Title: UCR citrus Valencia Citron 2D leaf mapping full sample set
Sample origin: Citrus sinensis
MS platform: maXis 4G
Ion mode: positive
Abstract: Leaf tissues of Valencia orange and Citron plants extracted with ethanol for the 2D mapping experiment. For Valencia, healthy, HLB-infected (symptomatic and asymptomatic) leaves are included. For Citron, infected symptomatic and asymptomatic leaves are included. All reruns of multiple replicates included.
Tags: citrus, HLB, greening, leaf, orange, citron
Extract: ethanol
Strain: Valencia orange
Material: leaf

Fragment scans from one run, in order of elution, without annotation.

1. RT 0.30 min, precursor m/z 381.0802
     Mass    I(rel)
  120.068         6
  145.051         6
  147.022         4
  148.081         5
  150.056         8
  150.091         5
  150.943         6
  160.051         6
  161.962         4
  162.969         4
  168.100         5
  172.982         6
  176.070        14
  181.961         4
  189.052         4
  201.019         9
  210.970         4
  212.047         5
  212.092         5
  219.019         5
  221.127        18
  227.019         4
  231.041         8
  231.086         8
  236.974         4
  251.004         5
  270.963         8
  274.979         4
  287.047         7
  309.031         4
  334.002         5
  335.705         4
  338.093         5
  345.165         4
  361.994         4
  381.079       100

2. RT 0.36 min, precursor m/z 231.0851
     Mass    I(rel)
   97.969        13
  100.940        16
  102.056        12
  109.017        13
  113.963        16
  114.966         6
  116.072        10
  116.984        12
  131.975         7
  137.960        11
  142.938        10
  144.990        11
  146.965        13
  160.952        14
  161.004        10
  167.974        14
  174.020        11
  185.093        11
  201.980         8
  209.000         5
  227.009        11
  231.085       100

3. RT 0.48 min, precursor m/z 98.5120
     Mass    I(rel)
   77.996        14
   87.004       100

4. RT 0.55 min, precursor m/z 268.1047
     Mass    I(rel)
   95.085         2
  102.054         2
  136.061       100
  137.065        10
  143.101         2
  143.999         3
  149.066         3
  156.070         3
  166.902         2
  173.986         3
  190.988         2
  205.002         3
  213.919         2
  217.032         3
  220.065         3
  223.020         3
  224.053         3
  224.956         2
  228.939         3
  260.130         2
  268.106        77

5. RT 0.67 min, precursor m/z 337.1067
     Mass    I(rel)
  117.093         8
  121.968         6
  172.945         5
  172.978         8
  202.073        16
  205.019         9
  214.910        11
  219.049         7
  219.966         9
  247.069         6
  251.047         6
  270.922         8
  281.250         6
  285.892         8
  327.686        10
  331.082         5
  334.969        11
  337.105       100

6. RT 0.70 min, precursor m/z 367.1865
     Mass    I(rel)
  128.072        11
  149.049         8
  160.070        25
  160.093         8
  161.080         6
  174.102        11
  248.840         8
  263.022         5
  265.131        11
  269.137         7
  282.969         8
  290.024         9
  293.032         7
  306.912         7
  307.913         7
  308.945         7
  322.134        30
  323.129         9
  323.809         6
  334.730         6
  344.951         6
  351.045         7
  365.093         7
  365.148        11
  367.191       100

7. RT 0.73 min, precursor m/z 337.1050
     Mass    I(rel)
  146.003        11
  154.046        12
  179.875         9
  192.964         9
  193.101        12
  200.952         7
  217.035         5
  225.963         7
  247.016         8
  255.103         8
  257.870         9
  260.925         6
  262.910         6
  267.106         7
  271.918        10
  277.079         6
  278.243         7
  278.942         8
  285.003         7
  287.957         7
  291.876         7
  293.961         5
  297.073         7
  300.977         9
  313.007         8
  316.679         4
  317.101        10
  319.279         4
  326.038         6
  335.128         8
  337.107       100

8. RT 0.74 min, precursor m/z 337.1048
     Mass    I(rel)
  105.027         9
  115.058         8
  173.029         6
  173.864         7
  182.015         8
  185.011        10
  194.137         9
  199.016        12
  225.049         7
  230.897        12
  247.086         8
  263.058         4
  274.877         7
  275.937        13
  276.129         7
  298.999        12
  315.866         7
  322.229         6
  337.108       100

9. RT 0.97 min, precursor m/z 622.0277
     Mass    I(rel)
  125.991        10
  183.949         7
  205.928         5
  216.985         8
  220.882         7
  225.938         7
  248.916         4
  289.933         9
  292.000         6
  292.927        11
  303.965         4
  331.009         6
  331.953        15
  347.964         4
  349.965         6
  351.977         5
  354.950         6
  376.035         6
  380.881         4
  391.978         6
  426.988         6
  435.826         5
  457.066         5
  462.994        10
  475.988         4
  482.850         6
  489.962         7
  509.700         6
  514.097         3
  540.011        14
  545.023         6
  546.939         4
  559.007         5
  607.113         3
  622.031       100

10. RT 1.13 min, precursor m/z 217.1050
     Mass    I(rel)
   98.978         8
  130.072         9
  133.928         9
  206.984        11
  217.107       100

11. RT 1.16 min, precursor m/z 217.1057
     Mass    I(rel)
   98.975         5
  100.019         3
  105.034        11
  110.017         3
  116.940         2
  118.090         3
  121.958         3
  134.997         3
  149.061         3
  152.019         4
  162.029         3
  163.970         3
  168.040         3
  170.896         3
  171.019         3
  171.984         3
  174.955         3
  179.051         3
  179.084         3
  179.120         3
  180.981         4
  182.056         6
  182.946         3
  186.950         3
  188.005         3
  195.942         3
  196.962         4
  198.988         3
  201.963         3
  208.883         3
  217.106       100

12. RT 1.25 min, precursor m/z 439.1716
     Mass    I(rel)
  127.040        21
  129.018         8
  132.077        12
  145.044         9
  148.071        20
  149.076         6
  159.028         5
  159.067        11
  160.070        29
  184.076        10
  191.122         8
  192.122         8
  238.086         6
  242.283         5
  252.070         6
  272.092         6
  304.122         4
  323.135         7
  334.120         4
  337.104         6
  364.147         5
  388.068         6
  390.117         5
  392.068         5
  392.868         6
  394.118         7
  395.186        15
  397.103         8
  399.093         9
  408.114         4
  410.954         7
  439.173       100

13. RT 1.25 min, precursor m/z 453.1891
     Mass    I(rel)
  134.062         8
  160.008         8
  160.079        22
  160.952         6
  200.070         7
  205.144        10
  232.911         8
  254.022         6
  257.997         6
  268.966        11
  298.240         4
  304.994        11
  320.105         5
  325.108         6
  364.137         5
  408.108         7
  453.187       100

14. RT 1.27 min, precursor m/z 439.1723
     Mass    I(rel)
  147.031        10
  148.076        17
  158.080        13
  160.075        80
  189.034         9
  196.038         7
  202.086        26
  221.913         8
  253.135        13
  267.001        11
  284.963        11
  343.169        14
  352.176         6
  354.150         8
  367.068        14
  378.118         5
  381.925        10
  388.971         5
  439.172       100

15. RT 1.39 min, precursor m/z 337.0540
     Mass    I(rel)
   85.026         5
   91.052         5
  105.037         8
  111.045         4
  121.027         5
  121.066         4
  147.045         4
  168.050         3
  187.001         6
  189.023         4
  190.928         3
  197.019         4
  222.090         3
  223.051         3
  225.150         4
  243.158         4
  248.991         3
  255.150         4
  261.031         3
  261.985         3
  269.053         5
  279.162         4
  283.093         4
  297.895         2
  304.830         3
  319.050         5
  319.178         4
  319.260         2
  321.049         4
  330.186         3
  331.839         2
  337.052       100

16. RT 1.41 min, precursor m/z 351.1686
     Mass    I(rel)
  117.033         7
  144.049        13
  145.025        14
  169.131         8
  175.124        11
  176.121         8
  177.048        25
  196.074         8
  216.020         9
  243.113        11
  246.094         6
  289.112         8
  291.136         5
  295.178        10
  311.098        12
  333.149        10
  335.139        11
  351.170       100

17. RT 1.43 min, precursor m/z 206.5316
     Mass    I(rel)
   93.070        12
   99.981        13
  105.035       100
  106.039         9
  106.912         9
  107.037        10
  115.076         8
  118.943        10
  131.974        13
  132.978        24
  138.971        12
  151.040         8
  156.012        11
  158.994         8
  163.045         9
  167.066         9
  169.004        24
  172.972         8
  174.970         9
  177.006         8
  177.058        22
  183.061        12
  186.092        15
  188.973        23
  190.963        13
  193.092        10
  194.021        11
  196.795         7
  200.960        11
  201.192        11
  203.090        17

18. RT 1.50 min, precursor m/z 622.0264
     Mass    I(rel)
  105.034         5
  117.038         4
  177.054         4
  232.920         7
  245.932         3
  246.980         4
  248.992         4
  271.938         3
  274.934        10
  287.976         4
  289.939         3
  311.947         2
  324.048        12
  327.059         2
  327.960         3
  351.962         3
  356.966         6
  392.982         3
  393.970         5
  410.084         3
  443.045         5
  455.961         5
  457.979         3
  470.040         2
  475.990         3
  477.984         7
  478.950         2
  520.863         3
  522.918         4
  540.001         9
  558.022         4
  566.192         5
  601.079         4
  601.241         3
  604.280         3
  622.026       100

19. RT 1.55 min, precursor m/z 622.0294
     Mass    I(rel)
  117.033         5
  151.115         4
  165.968         6
  177.053         9
  194.973         5
  205.021         4
  215.015         4
  215.144         5
  227.929         3
  228.906         5
  243.966         4
  245.939         5
  269.930         3
  270.947         5
  274.932         4
  289.945        12
  291.934         3
  298.962         3
  311.948         5
  327.984         4
  349.975         4
  351.964         4
  353.000         4
  376.997         5
  409.095         6
  413.963         4
  415.068         7
  416.948         4
  433.827         4
  475.988         4
  477.998        11
  490.968         4
  541.015         3
  552.360         6
  558.024         5
  622.031       100

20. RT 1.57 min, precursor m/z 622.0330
     Mass    I(rel)
  125.993         4
  168.983         5
  185.947         5
  191.958         4
  203.109         6
  206.967         4
  219.021         6
  227.931         5
  229.947         7
  236.000         5
  243.951         7
  245.939         4
  246.911         4
  248.983         7
  250.912         5
  269.938         4
  270.884         5
  285.958         8
  288.968         4
  290.928         9
  298.929         7
  307.959         6
  309.940         4
  329.954         4
  331.951         8
  333.943         7
  350.952         4
  393.969        12
  424.079         7
  462.117         7
  475.983         5
  540.015        10
  541.023         4
  541.070         4
  558.024        12
  622.031       100

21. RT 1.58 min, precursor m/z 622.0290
     Mass    I(rel)
  123.995         9
  146.979        10
  167.004         7
  167.924         7
  178.069        11
  182.966        10
  223.936         7
  227.963         9
  233.932         8
  245.933         6
  254.017         6
  254.932         7
  274.932         6
  287.950         7
  287.982        10
  288.930         8
  290.933        10
  291.950         8
  292.099         7
  311.076         7
  337.103         7
  342.977         6
  346.024         9
  370.958         6
  393.977        12
  413.978        10
  421.155         6
  457.052        10
  474.115        10
  477.941         7
  478.994         6
  537.695         7
  540.006        15
  540.989         8
  558.013        14
  622.032       100

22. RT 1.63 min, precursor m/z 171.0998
     Mass    I(rel)
   84.043         3
   85.029         3
  128.949         2
  130.009         3
  131.954         5
  140.053         4
  143.089         5
  148.972         3
  149.003         4
  153.951         3
  158.997         4
  171.099       100

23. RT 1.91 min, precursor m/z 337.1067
     Mass    I(rel)
   97.998         6
  105.033         7
  109.047         7
  120.081         5
  123.037         5
  124.990         4
  127.039         5
  137.064         8
  145.026         5
  145.063         4
  149.059         4
  158.092         5
  166.085         3
  171.116         8
  177.056        10
  182.933         5
  182.984         5
  202.993         5
  219.068         5
  244.108         3
  250.963        10
  251.859         6
  257.974         3
  258.898         5
  262.966         6
  269.081         3
  279.262         7
  294.010         4
  295.064         3
  297.097         4
  299.995         4
  305.372         4
  310.153         7
  331.022         3
  335.124         4
  337.106       100

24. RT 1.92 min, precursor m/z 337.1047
     Mass    I(rel)
   86.089        14
  123.046         8
  155.034        13
  159.113         9
  172.080        10
  177.054        21
  189.035         8
  229.125         7
  234.035         8
  243.091         9
  257.102         9
  264.719         9
  287.060        11
  293.046         7
  295.091         7
  299.911         9
  304.045        10
  319.056         7
  321.074         9
  325.094        13
  328.140        13
  329.257         9
  332.168        10
  337.107       100

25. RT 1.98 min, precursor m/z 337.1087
     Mass    I(rel)
  127.112         3
  147.057        10
  177.061         6
  205.121         6
  235.022         3
  248.088         3
  267.974         5
  269.001         9
  271.081         8
  275.973         9
  281.036         3
  282.056         5
  296.978         6
  320.952        14
  334.015         5
  334.066         5
  337.110       100

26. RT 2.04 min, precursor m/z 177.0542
     Mass    I(rel)
  105.960         7
  109.039         7
  117.032        18
  128.951         9
  131.971         9
  138.049         8
  145.029        23
  149.956        12
  156.070         6
  160.906         6
  172.968        12
  177.051       100

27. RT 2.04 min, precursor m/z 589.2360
     Mass    I(rel)
  105.029         9
  179.071         9
  207.065        48
  208.067        12
  221.128         7
  222.923         9
  246.789        15
  276.997         7
  300.018         8
  347.030         6
  353.062         7
  356.976         6
  362.171        11
  369.103         8
  370.122        11
  371.032        11
  372.945         6
  394.027         7
  441.044         8
  535.641         7
  589.236       100

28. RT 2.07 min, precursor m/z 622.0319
     Mass    I(rel)
  145.029         7
  149.068        12
  159.952         5
  177.056        10
  186.955         6
  223.936         5
  228.911         4
  230.948         4
  243.064         8
  245.942         5
  246.944         8
  247.930        15
  256.047         6
  264.936         4
  267.936         7
  275.937         7
  285.035         5
  289.949        10
  291.949         9
  296.034         5
  309.951         5
  311.088         5
  329.957         5
  332.188         8
  339.067         4
  343.075         8
  353.095         5
  393.970         9
  415.994         6
  455.987         7
  477.982         7
  484.336        11
  537.612         7
  539.995         8
  547.048         4
  622.034       100

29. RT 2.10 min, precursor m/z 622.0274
     Mass    I(rel)
  114.918         7
  151.064         5
  175.956         4
  184.967         6
  209.910         5
  225.935         8
  245.010         6
  267.947         6
  272.931         5
  274.915         7
  285.947         5
  288.934        17
  311.951         9
  326.119         7
  331.951         9
  332.938         6
  333.978         8
  349.090         5
  354.973        12
  392.035         5
  393.966         4
  413.981         5
  422.057         5
  440.890         5
  459.027         6
  463.114         5
  481.196         8
  535.949         5
  539.881         6
  540.012        20
  558.033         6
  562.479         8
  573.030         5
  577.764         8
  602.028         5
  622.031       100

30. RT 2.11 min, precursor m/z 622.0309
     Mass    I(rel)
  167.081         7
  172.978         7
  177.052         7
  188.982         7
  194.972         8
  205.985         7
  212.916         9
  229.921         6
  243.942         5
  248.984         6
  255.960         6
  267.930         9
  289.956        11
  290.000         8
  291.942         7
  295.906         8
  296.131         6
  309.898         9
  317.007         5
  351.032         7
  351.953         5
  358.084         6
  369.085         6
  409.068         8
  414.395         6
  428.886         5
  477.989         6
  478.543         8
  492.989         6
  493.084         6
  539.970         6
  540.006        18
  557.998         6
  581.142         6
  588.023         6
  622.029       100

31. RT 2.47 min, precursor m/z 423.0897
     Mass    I(rel)
  145.031         7
  159.007         8
  177.055         6
  221.076         9
  247.112         7
  287.044         7
  288.889         5
  339.064         7
  341.136         6
  343.097         5
  371.054         5
  376.026         7
  379.100        29
  380.893         7
  383.228         7
  401.979         5
  423.093       100

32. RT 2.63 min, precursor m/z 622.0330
     Mass    I(rel)
  129.053         6
  149.096         5
  174.976         4
  177.060        11
  185.951         3
  201.059         5
  225.927         4
  232.918         6
  244.924         4
  267.941         3
  268.011         4
  285.037         6
  289.943         8
  291.921         6
  292.053         5
  300.064         4
  301.000         4
  317.070        23
  359.897         6
  401.048         4
  413.981         4
  416.225         4
  427.109         4
  475.997        11
  489.899         3
  505.144         4
  540.024         8
  541.009         5
  553.674         4
  562.705         4
  571.688         4
  573.039         4
  602.128         4
  603.122         4
  617.147         5
  622.030       100

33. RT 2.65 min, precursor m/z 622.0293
     Mass    I(rel)
   85.027        10
  129.058         6
  135.047         4
  147.058         3
  173.017         4
  207.950         3
  210.917         3
  243.944         3
  245.913         3
  245.937         3
  257.044         4
  271.062        10
  271.935         3
  273.042         3
  274.044         3
  285.031         3
  302.040         5
  302.090         3
  304.041         3
  315.048         3
  317.065       100
  318.068        11
  320.072         4
  331.967         3
  332.933         3
  374.457         3
  374.952         3
  399.871         5
  411.987         4
  420.017         3
  459.069         3
  469.139         3
  479.125         5
  480.122         8
  540.969         3
  622.032        42

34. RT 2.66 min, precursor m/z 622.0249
     Mass    I(rel)
   85.026         3
  136.075         4
  151.041         4
  201.092         5
  206.928         4
  229.052         4
  231.028         5
  245.054         4
  266.932         4
  271.884         3
  274.930         4
  275.052         5
  302.040        10
  313.322         5
  317.019         3
  317.068       100
  318.074        15
  332.928         4
  354.929         4
  393.973         4
  402.025         4
  435.979         4
  444.023         5
  450.101         4
  477.990         3
  479.088         7
  479.119         8
  480.123         3
  522.160         4
  539.994         9
  540.054         4
  553.334         3
  558.012         4
  561.904         3
  619.192         4
  622.029        42

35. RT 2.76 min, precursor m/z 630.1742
     Mass    I(rel)
   85.029        12
  147.071         8
  149.024         4
  153.019        19
  177.013         4
  177.057        15
  185.008         5
  215.001         5
  219.018         7
  252.053         4
  281.067         4
  301.071         4
  303.088       100
  304.093        23
  325.051         4
  325.078         6
  331.057         7
  331.104         6
  341.024         9
  359.045        11
  377.057         8
  378.069         4
  395.070         4
  401.063         4
  419.065         7
  431.135         6
  449.147        13
  450.136         4
  465.138        23
  466.147         5
  476.110        44
  477.123         8
  479.136         4
  483.119         5
  503.090        10
  630.175        27

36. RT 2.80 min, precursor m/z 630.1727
     Mass    I(rel)
   85.032        10
  112.991         8
  129.017         7
  129.053         9
  153.019        16
  170.080         8
  177.058         9
  189.994         6
  193.008         6
  195.035        10
  214.995         7
  219.025         7
  258.054        11
  261.016         6
  273.097         7
  301.015         6
  301.073        15
  302.072         9
  303.031         6
  303.084       100
  306.113         6
  323.994         6
  331.099        11
  359.045        12
  375.042         8
  377.051        21
  395.062         7
  401.078         7
  431.144         9
  449.156        15
  463.120        11
  465.143        19
  476.114        43
  540.106         7
  611.191         7
  630.174         9

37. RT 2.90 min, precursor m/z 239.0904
     Mass    I(rel)
  105.034         7
  124.993         4
  125.037         3
  125.130         5
  143.905         4
  145.031         8
  145.927         6
  147.046         3
  152.108         3
  155.064         3
  156.102         4
  157.087         9
  157.901         3
  176.122         6
  177.054        16
  178.061         5
  180.991         4
  188.942         3
  188.979         5
  191.988         5
  192.019         5
  192.988         5
  193.091         4
  193.995         6
  197.014         4
  198.015         5
  202.037         4
  203.936         6
  207.952         4
  211.047         5
  213.043         5
  222.022         3
  225.041         4
  230.981         4
  234.978         4
  239.090       100

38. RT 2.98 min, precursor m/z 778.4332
     Mass    I(rel)
  141.099        10
  167.112         7
  171.088         8
  171.114         8
  175.044         7
  212.105         7
  212.131         6
  249.109         7
  265.156        13
  286.100         8
  290.863        10
  294.162         9
  306.188        10
  336.068         6
  343.073         9
  351.250         6
  353.230         7
  371.189         7
  379.238         7
  383.193        10
  398.197         9
  426.870         7
  441.077         6
  452.056         6
  453.285         7
  455.143         6
  468.278        13
  520.275         6
  631.186         7
  674.466         7
  743.417         6
  750.434        10
  750.473         7
  761.414        22
  776.402         6
  778.435       100

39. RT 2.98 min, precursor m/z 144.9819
     Mass    I(rel)
  121.966       100
  131.957        16
  144.985        59

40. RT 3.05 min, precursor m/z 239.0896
     Mass    I(rel)
  137.062        11
  139.113         8
  143.921         8
  147.974        11
  149.065         9
  153.936         7
  154.979        10
  159.001        12
  170.002         8
  171.028        13
  171.993         8
  172.062        13
  177.061        14
  179.108         7
  184.965        13
  186.976        12
  188.091         8
  189.008         8
  192.910        10
  192.954        10
  196.929        10
  201.009         8
  201.047         8
  204.021        14
  204.051        10
  209.004         8
  212.962         9
  214.043        13
  215.117         8
  215.910         8
  218.941         8
  229.124        12
  229.860        12
  234.968         7
  239.092       100
